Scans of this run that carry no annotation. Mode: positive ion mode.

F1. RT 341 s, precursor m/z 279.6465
240.1007 474
228.9754 186
224.1083 85
216.9742 151
190.9667 91
184.0741 999
181.0193 121
179.0232 70
165.0329 72
151.0806 70
149.0211 243
125.0001 313
112.9935 109
104.1032 93

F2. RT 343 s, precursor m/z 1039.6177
542.3150 38
522.3365 52
521.3379 323
520.3343 999
502.3095 56
395.2928 33
184.0739 312
104.1073 73

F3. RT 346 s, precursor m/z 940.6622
522.3438 46
521.3407 288
520.3369 999
518.3206 31
502.3251 57
184.0730 331
104.1081 124

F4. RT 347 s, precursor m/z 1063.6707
569.3458 106
568.3380 358
566.3129 82
545.3423 134
544.3389 387
542.3185 125
521.3426 121
520.3391 369
518.3194 177
497.3401 83
496.3380 280
185.0784 67
184.0730 999
104.1069 196

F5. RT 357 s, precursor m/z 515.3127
462.2677 67
460.2459 68
459.2453 999
415.2208 31
337.2522 37
313.2710 152
184.0728 73
146.9823 126
104.1069 242

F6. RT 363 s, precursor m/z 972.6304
546.3445 38
545.3391 241
544.3337 999
523.3559 37
522.3510 99
486.2655 113
485.2609 434
184.0730 158
104.1076 254

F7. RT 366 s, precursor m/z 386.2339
327.0808 127
310.2087 47
285.1909 83
282.2676 51
261.1194 43
239.2281 44
184.0737 503
161.1293 52
150.0039 58
148.0031 999
135.1157 61
131.0861 45
125.0031 57
105.0673 77

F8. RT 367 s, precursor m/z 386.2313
371.2674 36
327.0793 124
310.2784 39
285.1946 108
282.2842 33
273.2632 33
215.1702 33
184.0741 559
184.0367 49
149.0726 34
149.0139 44
148.0027 999
147.9692 66
147.1143 33

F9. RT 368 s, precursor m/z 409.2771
409.2824 47
350.1953 39
294.1834 38
262.1555 33
188.1015 55
185.0762 65
184.0733 999
124.9915 34
114.0668 66

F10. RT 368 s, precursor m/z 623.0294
623.0350 925
558.0179 366
541.0117 158
540.0068 999
477.9892 381
475.9942 225
455.9868 221
415.9697 165
413.9755 141
393.9653 216
351.9624 89
331.9489 89
289.9431 92
184.0724 593

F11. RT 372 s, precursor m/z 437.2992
437.2978 386
371.9719 54
352.1156 46
254.2076 45
187.1476 48
185.0987 51
185.0739 107
184.0744 999
149.1320 45
147.1216 54
135.1183 42
125.0004 70
123.1153 53
112.0762 44

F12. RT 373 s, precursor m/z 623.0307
623.0310 975
558.0153 362
541.0144 123
540.0074 999
477.9908 370
475.9904 265
457.9820 95
455.9869 234
415.9705 186
413.9766 173
393.9719 194
351.9558 87
331.9503 113
184.0719 654

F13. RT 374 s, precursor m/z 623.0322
623.0319 888
558.0191 335
541.0031 115
540.0060 858
477.9901 463
475.9917 220
455.9886 179
415.9755 171
413.9753 125
393.9682 247
351.9577 100
331.9531 106
289.9426 86
184.0726 999

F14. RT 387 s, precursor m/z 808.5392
806.5064 60
751.5380 36
625.4929 32
548.3531 49
547.3505 283
546.3539 791
544.3325 32
524.3600 49
488.2772 77
487.2785 282
185.0764 53
184.0726 999
146.9797 36
104.1079 268

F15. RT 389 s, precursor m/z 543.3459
488.2812 100
487.2769 999
341.3041 112
184.0722 88
146.9814 126
104.1073 228

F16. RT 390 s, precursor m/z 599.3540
464.3434 85
455.3414 45
442.3311 175
441.3340 505
441.2528 65
425.3231 56
424.3261 329
423.3208 999
367.3322 44
341.2975 60
217.0304 246
199.0211 233
184.0719 319
159.1226 45

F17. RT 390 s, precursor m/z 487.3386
487.3362 999
485.3456 50
376.2408 50
372.1875 59
308.2607 60
216.0605 72
200.0206 61
189.1680 65
184.0728 980
184.0351 55
182.1286 45
149.1248 60
125.0018 94
119.0851 67

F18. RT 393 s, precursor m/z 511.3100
341.3046 92
340.2879 228
339.2880 999
335.2839 43
265.2527 44
185.0793 33
184.0705 342
173.0230 63
155.0116 99
135.1140 40
121.0996 30
104.1089 36
98.9853 57
95.0878 41

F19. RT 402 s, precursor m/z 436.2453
436.2440 999
434.2148 21
434.1689 21
395.1999 13
185.0748 18
184.0734 231
147.1183 17
141.0464 10
124.9964 10
123.1234 10
121.1049 12
109.0997 10
108.0102 15
104.1131 17

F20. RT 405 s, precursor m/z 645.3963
645.4022 105
586.3252 79
585.3141 373
470.3668 125
469.3629 499
463.3273 48
462.3241 262
461.3245 788
440.3409 34
439.3408 133
436.2370 46
199.0214 53
184.0734 999
146.9801 232

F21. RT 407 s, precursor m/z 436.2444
436.2454 999
434.2172 22
364.2983 14
336.2834 13
321.1375 11
299.1051 14
185.1344 13
185.0804 18
184.0739 191
168.0851 13
155.0105 15
135.1190 11
124.9993 24
116.0544 13

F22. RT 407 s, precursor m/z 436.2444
436.2453 999
434.2906 14
393.2899 11
362.2250 13
339.2824 18
321.1260 11
288.1644 12
285.0960 13
186.0816 11
185.0715 32
184.0727 213
161.1234 16
136.1206 14
105.0616 14

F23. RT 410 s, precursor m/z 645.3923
645.3885 146
586.3344 100
585.3121 129
471.3737 76
470.3641 335
469.3621 999
462.3278 113
461.3126 173
439.3408 85
436.2477 85
199.0181 193
185.0810 85
184.0739 924
146.9826 156

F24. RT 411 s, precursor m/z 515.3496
497.3341 260
462.2671 371
448.2488 140
385.2898 219
337.2574 119
308.2581 683
266.2473 307
261.1260 257
237.2262 287
184.0732 527
149.0739 999
132.0493 187
131.0668 127
102.0376 155

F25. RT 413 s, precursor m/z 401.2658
401.2703 84
399.3879 49
399.3059 999
321.1997 51
311.2393 66
227.1788 58
185.1108 52
184.0737 547
149.1295 74
145.0990 58
135.1153 92
125.0007 61
108.0771 47
95.0897 51

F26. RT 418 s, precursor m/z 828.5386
828.5377 111
770.4700 56
769.4638 116
647.4756 69
646.4691 94
645.4684 266
186.0771 33
185.0768 59
184.0730 999

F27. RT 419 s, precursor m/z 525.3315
525.3309 511
395.2698 51
341.3052 47
185.0775 65
184.0737 999
104.1070 108

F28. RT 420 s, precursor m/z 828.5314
828.5367 61
770.4662 32
769.4557 79
647.4829 36
646.4750 59
645.4658 117
643.4527 33
414.3045 89
414.2629 33
413.3024 211
185.0742 61
184.0734 999

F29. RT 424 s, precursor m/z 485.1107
485.1096 999
376.1750 37
375.1727 308
320.0955 23
319.1055 289
301.0453 33
300.0589 26
263.0448 166
227.0381 40
226.0422 29
225.0524 53
223.0633 27
185.0758 28
184.0737 278

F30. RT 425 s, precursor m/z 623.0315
623.0347 893
558.0137 320
540.0035 999
477.9888 388
475.9914 199
457.9818 79
455.9856 227
415.9663 81
413.9650 89
393.9699 204
351.9596 76
331.9542 173
289.9425 82
184.0743 334

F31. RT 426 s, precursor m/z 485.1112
485.1134 999
445.2414 43
431.2338 52
376.1831 73
375.1723 515
320.1148 76
319.1089 318
301.0581 102
299.0468 54
264.0554 61
263.0462 239
225.0489 50
223.0635 70
184.0733 426

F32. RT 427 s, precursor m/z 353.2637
353.2676 572
331.1993 150
296.1428 118
286.0334 127
283.1974 127
282.1934 291
259.1115 132
219.1812 134
184.0704 461
177.1623 127
149.0138 254
139.0948 178
135.1010 187
134.0956 999

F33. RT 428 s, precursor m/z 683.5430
628.3641 39
627.3666 204
504.3608 62
503.3673 370
481.3896 40
355.2640 32
354.2690 220
353.2644 999
351.2162 31
343.0905 32
184.0731 633
146.9800 89

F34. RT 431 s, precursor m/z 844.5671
844.5690 145
786.4972 72
785.4956 164
663.5052 31
662.5018 94
661.4976 317
185.0746 44
184.0720 999

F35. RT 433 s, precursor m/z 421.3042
421.3044 999
360.3090 44
321.1376 84
215.1808 40
203.0488 38
191.1812 36
184.0714 439
151.1047 41
146.9797 44
131.0857 47
126.0176 40
120.9512 36

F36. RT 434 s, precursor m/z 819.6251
462.3301 62
440.3200 128
439.3153 460
423.3110 43
422.3083 289
421.3043 999
184.0729 456

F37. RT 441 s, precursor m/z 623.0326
623.0369 785
558.0151 299
541.0090 125
540.0053 999
477.9859 445
475.9938 299
455.9833 228
415.9733 150
413.9815 185
393.9682 258
354.9413 111
331.9518 153
289.9443 138
184.0745 289

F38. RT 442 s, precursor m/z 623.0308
623.0306 999
558.0189 323
540.0047 957
477.9878 345
475.9956 273
455.9856 171
415.9722 131
413.9786 109
393.9723 307
351.9575 70
331.9523 124
311.9547 78
289.9400 82
184.0731 306

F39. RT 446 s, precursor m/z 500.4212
500.4189 999
484.4144 36
483.4149 257
483.3596 72
482.4057 732
482.2923 62
217.1178 270
217.0701 31
216.1134 803
189.1280 37
185.0771 38
184.0714 342
148.0026 41
125.0023 50

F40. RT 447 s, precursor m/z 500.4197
500.4213 999
484.4159 56
483.4102 207
482.4103 720
482.3145 38
217.1206 233
216.1120 685
184.0723 300
163.0069 33
159.1121 35
158.9671 29
151.1157 35
126.0022 38
104.0980 48

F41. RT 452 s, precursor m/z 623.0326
623.0319 893
558.0164 331
541.0088 132
540.0033 999
477.9861 477
475.9921 206
457.9868 104
455.9796 155
415.9694 128
413.9841 113
393.9723 218
331.9481 101
291.9337 108
184.0722 404

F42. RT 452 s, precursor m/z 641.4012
641.4035 999
506.3812 64
467.3822 76
466.3765 152
465.3682 505
439.3712 52
301.2114 48
259.0663 44
217.0297 90
199.0208 123
184.0733 372
163.0011 47
146.9814 96
140.0796 53

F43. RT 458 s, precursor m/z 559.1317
559.1313 999
358.0664 9
357.0591 12
355.0644 9
305.0150 11
301.0560 14
300.0684 14
299.0590 10
285.0201 12
227.0371 11
225.0566 19
224.0629 10
223.0659 23
184.0723 21

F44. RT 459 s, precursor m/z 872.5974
872.5955 126
870.5771 31
815.5326 36
814.5280 84
813.5275 201
691.5377 34
690.5327 105
689.5247 293
687.5214 37
185.0770 78
184.0726 999

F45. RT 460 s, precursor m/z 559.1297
559.1297 999
358.0680 13
357.0601 23
301.0538 29
299.0680 17
299.0390 10
286.0123 11
285.0147 14
227.0424 28
226.0400 15
225.0344 16
224.0734 11
223.0578 11
184.0728 32

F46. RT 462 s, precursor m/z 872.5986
872.6018 389
870.5867 44
815.5268 89
814.5289 241
813.5290 603
811.5078 38
691.5366 104
690.5355 330
689.5316 837
687.5167 70
185.0764 61
184.0735 999
146.9799 49

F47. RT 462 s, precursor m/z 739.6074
682.4088 63
681.4125 200
559.4274 39
558.4202 174
557.4188 308
464.2923 47
383.2685 38
382.2987 237
381.2934 999
185.0742 39
184.0727 890
146.9848 88

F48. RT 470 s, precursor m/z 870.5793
870.5889 110
814.5261 71
813.5279 135
812.5083 91
811.5145 203
690.5364 45
689.5278 205
689.4464 37
688.5200 109
687.5128 228
185.0766 46
184.0729 999
146.9831 34

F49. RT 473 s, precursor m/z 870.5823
870.5851 462
814.5205 36
813.5165 137
812.5128 360
811.5092 749
690.5312 31
689.5310 129
688.5190 417
687.5154 999
184.0728 409
146.9816 37

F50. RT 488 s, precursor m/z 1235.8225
631.4111 85
630.4054 377
629.4008 999
453.3673 74
199.0207 148

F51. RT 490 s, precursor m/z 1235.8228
631.4091 68
630.4073 401
629.4006 999
453.3712 80
199.0234 158
184.0702 44

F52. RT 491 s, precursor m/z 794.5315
794.5308 76
737.4659 63
736.4597 71
735.4579 188
613.4738 118
612.4666 146
611.4642 416
185.0759 61
184.0729 999
146.9821 57

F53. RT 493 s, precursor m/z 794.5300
794.5280 100
737.4711 63
736.4506 89
735.4569 217
614.4791 33
613.4730 109
612.4671 177
611.4628 471
185.0731 58
184.0730 999
146.9806 51

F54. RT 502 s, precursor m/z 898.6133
898.6137 403
841.5649 173
841.5110 112
840.5454 260
839.5435 375
839.4484 112
717.5611 141
717.5099 108
716.5605 314
715.5472 583
305.9765 117
185.0677 108
184.0744 999
146.9870 125

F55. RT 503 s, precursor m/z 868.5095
811.4972 188
801.5353 112
800.5150 229
742.4487 67
741.4353 127
740.4966 62
739.4915 62
688.5306 65
687.5150 258
683.5248 70
617.4580 208
185.0777 78
184.0727 999
146.9811 271

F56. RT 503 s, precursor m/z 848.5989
848.6073 59
788.4979 43
787.4958 65
668.4708 38
667.4648 52
665.5010 49
664.5037 58
663.4978 144
185.0764 94
184.0733 999
146.9810 105

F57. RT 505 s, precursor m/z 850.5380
850.5321 51
848.5783 43
792.4710 52
791.4653 77
669.4738 45
668.4647 103
667.4685 191
664.4980 45
663.4868 45
645.4879 32
185.0747 59
184.0732 999
146.9822 155

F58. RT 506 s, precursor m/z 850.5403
850.5378 99
848.5956 44
793.4797 32
792.4635 83
791.4654 142
669.4874 40
668.4722 142
667.4693 343
664.4996 47
663.4955 44
646.4911 32
645.4755 38
184.0731 999
146.9821 266

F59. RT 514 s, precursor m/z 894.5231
828.5372 208
827.5419 511
826.5316 999
769.4487 79
768.4677 287
767.4615 604
715.5447 71
645.4814 88
644.4700 524
643.4659 885
622.4765 87
621.4888 170
184.0713 331
146.9821 607

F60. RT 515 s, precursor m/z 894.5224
828.5385 174
827.5355 495
826.5318 966
769.4713 104
768.4659 330
767.4595 659
645.4783 168
644.4730 521
643.4670 999
622.4775 60
621.4800 159
489.2486 61
184.0724 368
146.9821 748

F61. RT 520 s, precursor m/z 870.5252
804.5430 192
803.5410 551
802.5361 999
745.4505 92
744.4620 206
743.4602 477
689.5118 124
687.4827 80
620.4688 305
619.4670 734
598.4963 99
597.4875 219
184.0712 304
146.9814 752

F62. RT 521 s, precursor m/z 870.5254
804.5446 140
803.5384 496
802.5387 999
745.4756 105
744.4645 210
743.4661 591
689.5031 82
687.5192 84
620.4730 346
619.4730 690
598.4888 76
597.4814 209
184.0742 278
146.9815 747

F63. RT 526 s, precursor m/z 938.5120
804.5411 121
803.5395 388
802.5333 999
802.4133 60
745.4664 58
744.4710 174
743.4667 474
621.4765 56
620.4706 268
619.4696 399
597.4890 135
465.2389 42
184.0755 119
146.9801 463

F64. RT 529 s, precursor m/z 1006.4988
870.5162 46
804.5364 130
803.5468 484
802.5380 999
802.3794 47
745.4612 71
744.4755 191
743.4575 250
620.4567 113
619.4700 277
597.4857 48
500.3218 56
184.0742 186
146.9795 159

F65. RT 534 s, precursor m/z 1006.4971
870.5289 91
804.5435 162
803.5469 615
803.3860 71
802.5343 999
802.3740 108
745.4445 76
744.4621 207
743.4702 487
620.4623 150
619.4645 167
597.4910 89
184.0654 97
146.9812 227

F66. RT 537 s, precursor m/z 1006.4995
871.5176 78
870.5369 63
804.5425 146
803.5332 540
802.5352 999
800.5014 50
744.4490 123
743.4606 279
620.4732 108
619.4711 342
619.3686 47
597.4824 69
184.0723 169
146.9853 162

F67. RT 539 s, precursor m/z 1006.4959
870.5175 52
804.5445 154
803.5332 492
803.4030 56
802.5329 999
745.4800 68
744.4587 122
743.4625 390
620.4630 166
619.4653 311
597.4405 52
184.0660 95
146.9809 238
146.9615 85

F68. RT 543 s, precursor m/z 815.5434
815.5416 185
806.5708 104
803.5421 172
802.5356 340
769.4740 191
756.4623 103
755.4585 239
743.4640 160
645.4854 224
632.4690 94
631.4702 240
619.4725 162
184.0728 999
146.9811 210

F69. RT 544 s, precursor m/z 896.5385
830.5668 124
829.5562 454
828.5463 790
771.4752 92
770.4873 318
769.4818 626
769.3879 121
646.4888 382
646.4005 102
645.4839 999
645.3838 80
623.4933 126
164.9953 84
146.9801 568

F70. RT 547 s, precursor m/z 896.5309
830.5493 120
829.5464 500
828.5505 999
828.4222 113
771.4836 98
770.4784 368
769.4690 598
646.4851 446
645.4848 884
623.4987 128
623.4557 106
184.0718 170
164.9952 73
146.9806 554

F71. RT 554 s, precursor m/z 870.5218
804.5417 145
803.5412 413
802.5373 999
802.4138 81
778.5311 79
745.4908 135
744.4660 319
743.4686 510
621.4768 156
620.4727 275
619.4704 757
597.4971 209
184.0753 192
146.9828 549

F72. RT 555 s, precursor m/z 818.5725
769.4746 55
763.4943 86
646.4984 35
646.4664 31
645.4890 107
639.5001 144
619.4584 41
185.0734 63
184.0733 999
146.9820 209

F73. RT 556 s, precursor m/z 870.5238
828.5543 83
804.5401 165
803.5433 480
803.4693 94
802.5428 999
745.4768 137
744.4728 288
743.4631 438
620.4777 288
619.4611 766
598.5027 77
597.4950 159
184.0703 154
146.9809 512

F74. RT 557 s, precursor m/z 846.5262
789.5084 240
779.5401 508
778.5350 881
778.4505 200
720.4676 248
719.4554 557
665.5186 226
663.4998 246
596.4744 239
595.4693 590
595.4066 216
573.4917 314
184.0729 558
146.9826 999

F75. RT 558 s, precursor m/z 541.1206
541.1187 999
311.2953 9
300.0623 5
299.0605 8
264.2731 6
256.2626 10

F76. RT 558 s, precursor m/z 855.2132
855.2089 999
852.5441 78
795.5129 72
794.4852 89
793.4893 111
793.4510 70
673.5475 76
673.5158 56
671.5224 105
671.4648 59
670.4943 162
669.4874 286
184.0753 489
146.9844 224

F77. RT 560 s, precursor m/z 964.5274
830.5588 221
829.5634 436
829.5157 284
828.5585 999
828.3892 151
770.4817 320
769.4708 612
769.3683 85
646.4987 353
646.4326 84
645.4816 986
623.5046 204
337.2723 105
146.9808 439

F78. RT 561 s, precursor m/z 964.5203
830.5679 162
830.5049 100
829.5632 761
829.4877 138
828.5455 999
828.4616 230
778.5099 88
770.4816 294
769.4811 591
646.4820 369
645.4811 557
624.5069 83
623.4988 186
146.9812 313

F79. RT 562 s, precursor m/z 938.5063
828.5466 122
804.5479 106
804.4948 90
803.5443 344
803.4747 152
802.5428 999
778.5339 102
744.4571 185
743.4617 348
620.4742 247
619.4650 467
597.4935 131
184.0754 88
146.9810 390

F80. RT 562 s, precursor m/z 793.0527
791.5416 75
790.5360 151
780.5440 53
779.5399 54
778.5345 122
744.4677 44
731.4621 76
719.4670 57
619.4697 63
607.4706 65
595.4650 47
185.0760 81
184.0729 999
146.9802 162

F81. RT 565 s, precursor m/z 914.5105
829.5482 95
828.5495 91
780.5475 161
779.5425 634
778.5403 999
720.4586 166
719.4639 470
719.3635 105
645.4951 85
596.4771 253
595.4704 728
573.4982 153
184.0737 90
146.9830 701

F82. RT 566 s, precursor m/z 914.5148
829.5385 91
828.5419 154
780.5495 75
779.5377 434
778.5361 999
720.4774 187
720.3897 94
719.4605 512
596.4714 166
595.4681 424
573.4847 244
465.2310 100
184.0767 125
146.9828 647

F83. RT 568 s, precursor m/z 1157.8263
828.5518 273
803.5512 150
802.5449 236
780.5354 250
779.5332 321
778.5403 999
757.5621 156
757.5115 103
756.5610 167
756.5239 112
753.5375 117
752.5231 169
719.4447 125
184.0739 588

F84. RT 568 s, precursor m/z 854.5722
854.5666 285
852.5786 256
852.5312 169
797.5333 195
795.4970 433
793.4824 226
673.5149 240
672.5035 204
671.5055 666
670.5120 296
669.4891 460
669.4178 198
184.0728 552
146.9824 999

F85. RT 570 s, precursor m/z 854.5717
854.5806 268
852.5563 180
797.4955 156
796.5320 207
795.5118 381
795.4400 165
673.5355 144
672.5026 313
671.4994 591
670.4789 237
669.4866 459
649.5126 165
184.0746 916
146.9825 999

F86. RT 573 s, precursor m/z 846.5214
780.5421 123
779.5399 392
778.5328 999
720.4700 234
719.4641 593
719.3668 48
597.4772 49
596.4644 189
595.4688 510
595.3643 51
574.4839 98
573.4846 187
184.0753 52
146.9820 689

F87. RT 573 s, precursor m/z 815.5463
815.5543 131
805.5520 153
804.5396 181
803.5331 169
802.5225 410
770.4908 164
769.4802 295
755.4639 143
743.4598 250
646.4944 135
645.4901 218
631.4620 122
184.0723 999
146.9824 258

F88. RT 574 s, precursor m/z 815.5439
815.5495 130
811.6047 146
804.5452 159
803.5315 133
802.5324 354
769.4680 236
755.4608 158
743.4700 152
646.4770 107
645.4852 313
631.4609 83
619.4742 149
184.0721 999
146.9818 428

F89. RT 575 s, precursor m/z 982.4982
828.5435 102
804.5549 64
804.5198 61
780.5520 162
779.5283 366
778.5331 999
778.3961 86
744.4442 61
720.4612 198
719.4473 244
596.4692 67
595.4711 203
184.0714 81
146.9798 367

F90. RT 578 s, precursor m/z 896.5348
830.5648 171
829.5547 606
828.5483 999
778.5356 92
771.5067 73
770.4741 299
769.4781 600
647.4958 120
646.4874 386
645.4875 754
623.5096 157
337.2768 97
203.1843 69
146.9838 594

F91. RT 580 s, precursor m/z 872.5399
806.5575 179
805.5587 387
804.5559 999
803.5388 234
802.5352 353
746.4772 209
745.4821 392
744.4718 136
743.4678 268
622.4857 197
621.4861 655
620.4705 236
619.4611 348
146.9826 729

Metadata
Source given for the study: animalia
Instrument: maXis
Preparation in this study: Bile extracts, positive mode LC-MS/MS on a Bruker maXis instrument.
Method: positive mode LC-MS/MS, maXis
Material: bile
Project: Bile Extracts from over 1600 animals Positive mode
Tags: Bile Acids, Animals, Bile Salts
